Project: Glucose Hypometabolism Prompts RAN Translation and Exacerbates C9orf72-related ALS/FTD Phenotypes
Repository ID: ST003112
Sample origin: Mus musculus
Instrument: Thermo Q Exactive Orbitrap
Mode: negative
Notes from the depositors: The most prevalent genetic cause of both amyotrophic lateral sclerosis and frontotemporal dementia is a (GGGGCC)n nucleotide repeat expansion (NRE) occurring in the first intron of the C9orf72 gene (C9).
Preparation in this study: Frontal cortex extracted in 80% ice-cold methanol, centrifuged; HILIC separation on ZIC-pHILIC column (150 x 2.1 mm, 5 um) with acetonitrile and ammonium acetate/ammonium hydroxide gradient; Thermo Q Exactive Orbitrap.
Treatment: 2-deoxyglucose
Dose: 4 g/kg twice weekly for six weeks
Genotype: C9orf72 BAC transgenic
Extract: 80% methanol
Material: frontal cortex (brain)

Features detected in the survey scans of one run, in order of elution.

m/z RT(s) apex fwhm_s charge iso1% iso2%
272.947 787 1.1e5 10 - - -
308.968 787 5.3e4 10 - - -
170.082 787 2.9e4 36 - - -
115.051 787 2.7e4 53 - - -
260.975 787 2.6e4 24 - - -
180.030 787 2.5e4 37 - - -
307.151 787 2.5e4 14 - - -
140.072 787 2.2e4 22 - - -
127.003 788 6.7e4 8 - - -
247.166 790 6.9e4 20 - - -
139.015 790 6.5e4 148 - - -
686.123 790 3.0e4 10 - - -
286.002 790 2.5e4 15 - - -
238.977 791 1.5e5 16 - - -
482.009 791 8.9e4 16 - - -
159.066 791 6.0e4 64 - - -
579.986 791 5.0e4 12 - - -
154.087 791 4.9e4 49 - - -
237.980 791 4.1e4 16 - - -
350.950 791 3.8e4 6 - - -
440.028 791 2.6e4 20 - - -
130.014 791 2.5e4 31 - - -
132.804 792 1.4e5 12 - - -
94.030 792 7.4e4 321 - - -
157.087 792 7.0e4 323 - - -
127.003 792 6.7e4 6 - - -
461.031 792 5.2e4 10 - - -
166.054 792 5.0e4 302 - - -
119.025 792 4.3e4 9 - - -
226.996 792 2.7e4 12 - - -
143.071 793 8.7e4 353 - - -
115.008 793 5.4e4 6 - - -
111.028 793 3.1e4 11 - - -
172.098 793 2.4e4 174 - - -
122.025 795 2.3e5 37 - - -
267.036 795 2.0e5 9 - - -
168.991 795 1.9e5 22 - - -
133.225 795 1.2e5 7 - - -
725.108 795 1.1e5 11 1 25 -
137.036 795 1.1e5 102 - - -
303.012 795 6.7e4 19 - - -
159.010 795 6.6e4 17 - - -
558.004 795 5.0e4 12 - - -
167.035 795 4.1e4 300 - - -
351.037 795 3.8e4 19 - - -
119.039 795 3.1e4 25 - - -
116.043 795 3.1e4 25 - - -
152.072 795 2.9e4 305 - - -
460.027 796 3.5e5 16 - - -
464.946 796 1.6e5 11 1 25 -
384.032 796 1.2e5 17 - - -
72.993 796 1.1e5 16 - - -
144.066 796 1.1e5 323 - - -
290.981 796 8.5e4 9 - - -
348.025 796 7.8e4 9 - - -
215.017 796 7.6e4 12 - - -
289.017 796 6.6e4 12 - - -
109.029 796 4.5e4 72 - - -
150.019 796 4.1e4 45 - - -
518.054 796 4.1e4 6 - - -
157.006 796 4.0e4 53 - - -
504.057 796 3.3e4 9 - - -
133.022 797 2.6e5 15 - - -
252.973 797 9.0e4 14 - - -
94.990 797 7.6e4 246 - - -
113.036 797 6.7e4 300 - - -
121.039 797 5.5e4 66 - - -
496.072 797 5.3e4 9 - - -
138.056 797 3.5e4 153 - - -
349.021 798 2.8e5 15 1 12 -
135.045 798 9.9e4 322 - - -
141.030 798 6.3e4 327 - - -
154.051 798 5.5e4 326 - - -
622.080 798 3.6e4 12 - - -
87.045 798 3.2e4 258 - - -
275.141 798 2.3e4 7 - - -
102.020 800 1.6e5 123 - - -
156.912 800 6.9e4 49 - - -
141.019 800 6.4e4 14 - - -
401.029 800 5.5e4 14 - - -
150.056 800 5.0e4 306 - - -
315.957 801 1.0e5 25 - - -
393.044 801 5.8e4 15 - - -
114.999 801 5.2e4 7 - - -
333.027 801 2.9e4 16 - - -
118.041 801 2.7e4 28 - - -
119.069 801 2.6e4 116 - - -
242.996 802 1.5e5 20 1 8 -
535.037 802 8.8e4 19 - - -
114.999 802 6.9e4 10 - - -
126.056 802 3.1e4 67 - - -
232.939 802 2.8e4 11 - - -
212.075 802 2.8e4 116 - - -
189.052 802 2.7e4 10 - - -
157.014 802 2.6e4 24 - - -
115.040 803 2.4e5 14 - - -
394.930 803 1.3e5 29 - - -
163.040 803 5.0e4 305 - - -
215.994 803 4.2e4 13 - - -
133.036 803 3.5e4 5 - - -
469.203 803 3.3e4 11 - - -
160.061 803 3.1e4 94 - - -
261.026 803 2.9e4 11 - - -
472.909 803 2.7e4 11 - - -
133.041 803 2.7e4 14 - - -
151.026 803 2.6e4 23 - - -
125.900 805 7.5e4 25 - - -
391.946 805 6.7e4 20 - - -
685.007 805 6.1e4 13 - - -
470.919 805 4.5e4 18 - - -
237.992 805 2.3e4 15 - - -
392.942 806 2.4e5 19 1 18 -
99.009 806 1.4e5 250 - - -
587.029 806 6.9e4 15 - - -
147.946 806 4.8e4 266 - - -
349.054 806 4.2e4 16 - - -
280.013 806 2.8e4 14 - - -
669.022 806 2.2e4 5 - - -
536.068 807 1.2e5 14 1 18 -
182.997 807 1.1e5 13 - - -
210.008 807 8.4e4 11 - - -
212.980 807 3.5e4 11 - - -
169.062 807 3.1e4 257 - - -
157.062 807 2.7e4 63 - - -
123.045 807 2.5e4 125 - - -
119.069 807 2.3e4 14 - - -
313.969 808 2.8e5 19 - - -
235.991 808 2.0e5 19 - - -
357.070 808 7.7e4 13 - - -
196.895 808 5.5e4 41 - - -
166.975 808 3.9e4 13 - - -
158.910 808 3.3e4 49 - - -
317.954 808 3.2e4 16 - - -
117.075 808 3.1e4 115 - - -
238.984 808 2.9e4 26 - - -
274.872 808 2.8e4 28 - - -
135.050 808 2.8e4 113 - - -
306.979 808 2.4e4 13 - - -
276.895 808 2.3e4 48 - - -
237.987 810 4.3e4 20 - - -
210.992 810 3.9e4 11 - - -
119.030 810 3.6e4 10 - - -
334.879 810 2.9e4 24 - - -
148.033 810 2.8e4 113 - - -
234.158 810 2.8e4 117 - - -
150.980 810 2.6e4 9 - - -
115.010 810 2.3e4 8 - - -
127.003 811 8.5e4 11 - - -
216.928 811 8.0e4 53 - - -
125.900 811 5.7e4 17 - - -
114.970 811 5.2e4 11 - - -
200.943 811 3.7e4 101 - - -
256.236 812 2.6e4 119 - - -
384.956 812 2.6e4 17 - - -
149.945 812 2.5e4 113 - - -
272.924 812 2.5e4 38 - - -
280.909 812 2.4e4 49 - - -
189.004 813 1.3e5 14 - - -
198.918 813 2.6e4 45 - - -
742.068 815 7.8e4 15 1 27 -
154.062 815 2.5e4 89 - - -
254.913 816 2.6e5 41 - - -
373.065 816 2.4e5 10 1 11 -
165.019 816 2.0e5 23 - - -
415.021 816 3.6e4 12 - - -
236.903 816 3.2e4 36 - - -
257.078 816 2.5e4 8 - - -
137.987 816 2.3e4 53 - - -
374.846 816 2.2e4 18 - - -
297.070 817 6.9e4 12 - - -
395.047 817 3.1e4 10 - - -
195.030 817 2.7e4 38 - - -
402.995 819 3.1e5 14 1 11 -
194.997 819 6.4e4 17 - - -
200.056 819 2.7e4 48 - - -
336.887 819 2.4e4 47 - - -
225.985 820 6.0e4 13 - - -
535.118 820 5.5e4 9 - - -
318.094 820 4.9e4 12 - - -
260.910 820 2.6e4 69 - - -
166.022 820 2.2e4 14 - - -
219.175 820 2.1e4 19 - - -
160.025 821 1.5e5 31 - - -
314.880 821 1.1e5 23 - - -
152.046 821 2.4e4 118 - - -
356.999 822 2.5e5 13 1 8 -
505.988 822 1.7e5 26 1 13 -
341.072 822 1.4e5 17 1 14 -
170.997 822 1.2e5 105 - - -
199.969 822 7.7e4 13 - - -
416.966 822 7.2e4 12 - - -
341.025 822 6.8e4 12 - - -
174.017 822 4.3e4 56 - - -
116.983 822 3.7e4 107 - - -
432.987 822 3.2e4 12 - - -
171.020 822 3.0e4 115 - - -
398.955 822 2.9e4 12 - - -
492.954 822 2.5e4 8 - - -
362.996 822 2.1e4 6 - - -
414.977 824 1.1e5 12 - - -
519.052 824 7.5e4 10 - - -
378.981 824 5.0e4 12 - - -
467.044 824 3.9e4 12 - - -
185.057 824 2.4e4 114 - - -
388.966 825 2.7e5 18 - - -
481.050 825 1.1e5 14 1 18 -
127.004 825 7.0e4 10 - - -
390.954 825 6.8e4 18 - - -
346.037 825 3.7e4 12 - - -
309.992 825 3.1e4 18 - - -
189.124 825 2.8e4 13 - - -
243.062 826 7.6e4 12 - - -
466.943 826 7.4e4 22 - - -
387.969 826 6.3e4 17 - - -
318.989 826 3.6e4 12 - - -
373.100 826 3.0e4 12 - - -
175.036 826 2.9e4 10 - - -
358.887 826 2.4e4 38 - - -
239.003 826 2.1e4 21 - - -
261.073 828 2.1e5 12 1 9 -
310.988 828 1.3e5 20 - - -
176.020 828 2.6e4 12 - - -
200.986 829 2.4e4 23 - - -
97.029 829 2.4e4 52 - - -
421.076 829 2.3e4 12 - - -
127.004 830 8.0e4 8 - - -
125.900 830 5.9e4 21 - - -
389.967 830 2.9e4 21 - - -
272.000 832 4.9e4 13 - - -
503.125 832 4.9e4 20 - - -
709.121 832 3.0e4 12 - - -
138.031 832 2.4e4 111 - - -
305.069 833 2.6e5 12 2 25 -
304.078 833 1.3e5 12 - - -
338.066 833 6.6e4 10 - - -
744.084 833 5.7e4 14 1 29 -
633.127 833 5.3e4 14 - - -
280.013 833 3.4e4 16 - - -
298.931 833 2.8e4 51 - - -
135.034 833 2.4e4 26 - - -
229.046 834 1.5e5 11 - - -
371.538 834 1.1e5 13 2 23 -
182.997 834 9.5e4 14 - - -
340.940 836 3.5e4 17 - - -
390.868 836 3.0e4 35 - - -
331.901 836 2.8e4 38 - - -
313.890 836 2.4e4 38 - - -
190.036 837 1.2e5 11 - - -
308.057 837 2.4e4 40 - - -
338.887 837 2.3e4 62 - - -
184.985 838 3.7e5 21 - - -
312.891 838 1.6e5 38 - - -
348.912 838 8.7e4 37 - - -
262.963 838 7.1e4 14 - - -
282.029 838 5.2e4 13 - - -
253.924 838 4.9e4 38 - - -
408.879 838 3.5e4 38 - - -
254.921 838 3.3e4 39 - - -
89.002 838 2.5e4 78 - - -
125.900 839 4.7e4 16 - - -
139.007 839 4.4e4 47 - - -
175.946 839 3.1e4 40 - - -
259.013 841 2.6e5 17 1 6 -
122.025 841 2.1e5 21 - - -
317.099 841 8.1e4 12 - - -
507.140 841 2.7e4 12 - - -
346.089 841 2.2e4 7 - - -
254.991 842 6.2e4 12 - - -
356.898 842 3.4e4 48 - - -
217.072 842 2.4e4 48 - - -
213.007 842 2.4e4 21 - - -
119.031 842 2.4e4 7 - - -
235.913 842 2.2e4 36 - - -
234.914 843 1.9e5 38 - - -
330.901 843 1.7e5 38 - - -
154.975 843 1.1e5 11 - - -
206.030 843 4.6e4 14 - - -
270.935 843 3.3e4 33 - - -
308.072 843 3.3e4 51 - - -
278.920 843 2.9e4 70 - - -
135.945 843 2.5e4 47 - - -
328.058 843 2.3e4 63 - - -
96.960 843 2.1e4 33 - - -
426.889 845 3.1e4 22 - - -
232.952 845 2.2e4 11 - - -
218.013 846 8.6e4 10 - - -
254.034 846 5.3e4 12 - - -
366.936 846 3.4e4 12 - - -
203.056 846 3.2e4 18 - - -
350.860 846 2.4e4 91 - - -
122.025 847 2.0e5 7 - - -
118.998 847 5.2e4 13 - - -
188.020 847 4.0e4 13 - - -
532.101 849 7.5e4 17 - - -
180.030 849 2.7e4 253 - - -
288.959 849 2.5e4 12 - - -
149.009 849 2.3e4 12 - - -
209.030 850 7.8e4 72 - - -
131.082 850 5.2e4 16 - - -
459.066 850 3.9e4 13 - - -
219.051 850 2.5e4 51 - - -
588.075 851 1.6e5 12 1 20 -
181.014 851 1.1e5 28 - - -
125.900 851 5.6e4 17 - - -
325.519 851 5.0e4 12 - - -
652.046 851 3.7e4 14 - - -
119.030 851 3.5e4 34 - - -
163.015 851 2.2e4 108 - - -
489.076 853 8.8e4 14 - - -
539.004 853 2.8e4 20 - - -
198.004 853 2.6e4 26 - - -
143.046 853 2.2e4 118 - - -
225.007 854 1.8e5 15 - - -
422.087 854 2.2e4 8 - - -
122.025 855 2.2e5 27 - - -
313.004 855 9.9e4 37 - - -
390.981 855 5.2e4 45 - - -
511.105 855 3.9e4 13 - - -
381.061 855 3.9e4 13 - - -
155.071 855 3.6e4 299 - - -
445.024 855 3.4e4 15 - - -
347.047 855 3.0e4 13 - - -
127.004 856 8.3e4 34 - - -
423.042 856 6.5e4 11 - - -
241.980 856 3.3e4 13 - - -
479.037 856 3.3e4 14 - - -
400.066 856 3.2e4 18 - - -
312.007 856 3.1e4 39 - - -
115.040 858 2.5e5 112 - - -
461.027 858 2.5e5 16 1 17 -
443.016 858 2.5e5 18 - - -
325.065 858 2.3e5 13 1 11 -
403.008 858 6.2e4 11 - - -
443.098 858 5.1e4 15 - - -
75.773 858 4.7e4 15 - - -
495.110 858 4.6e4 15 - - -
629.155 858 4.4e4 10 - - -
261.008 858 3.3e4 20 - - -
165.040 858 3.2e4 72 - - -
415.076 858 3.1e4 16 - - -
475.086 858 2.5e4 11 - - -
687.050 858 2.5e4 11 - - -
226.036 858 2.4e4 11 - - -
120.994 858 2.2e4 15 - - -
665.068 859 1.3e5 13 1 22 -
98.967 859 7.9e4 110 - - -
182.046 859 3.6e4 48 - - -
179.045 859 3.3e4 254 - - -
563.113 859 3.2e4 15 - - -
340.924 859 2.2e4 45 - - -
116.035 860 3.1e5 56 - - -
120.035 860 9.2e4 252 - - -
125.900 860 6.2e4 6 - - -
115.015 860 3.1e4 248 - - -
175.998 861 1.9e5 13 - - -
332.030 861 1.4e5 14 2 22 -
159.114 861 1.4e5 17 - - -
125.024 861 9.9e4 322 - - -
657.095 861 5.9e4 11 - - -
206.038 861 5.4e4 34 - - -
329.028 861 3.9e4 13 - - -
472.963 861 2.8e4 13 - - -
374.986 863 1.2e5 13 - - -
195.992 863 8.6e4 15 - - -
318.094 863 2.5e4 23 - - -
195.906 864 4.5e4 96 - - -
450.982 864 4.1e4 11 - - -
243.062 864 2.9e4 14 - - -
430.981 864 2.8e4 9 - - -
198.992 864 2.6e4 31 - - -
194.906 866 2.3e5 103 - - -
593.158 866 5.3e4 10 - - -
214.996 866 2.3e4 13 - - -
252.924 868 2.3e5 12 - - -
234.914 868 9.0e4 13 - - -
330.902 868 8.3e4 13 - - -
312.891 868 6.7e4 13 - - -
348.912 868 3.2e4 18 - - -
253.924 868 2.5e4 10 - - -
208.934 868 2.5e4 21 - - -
271.057 869 3.2e5 10 1 12 -
125.900 869 5.5e4 14 - - -
387.045 869 4.5e4 10 - - -
138.987 869 2.7e4 136 - - -
229.046 870 2.2e5 9 1 8 -
262.953 870 1.2e5 12 - - -
340.931 870 3.5e4 8 - - -
351.057 872 1.3e5 10 - - -
366.927 872 1.1e5 12 1 16 -
444.904 872 3.0e4 9 - - -
186.965 872 2.3e4 9 - - -
288.950 873 2.8e5 12 - - -
471.065 873 1.5e5 10 1 17 -
306.005 873 8.4e4 13 - - -
287.953 873 6.7e4 13 - - -
209.976 873 5.6e4 12 - - -
254.991 873 4.7e4 12 - - -
457.050 873 4.5e4 8 - - -
132.995 873 4.5e4 14 - - -
270.939 873 4.2e4 13 - - -
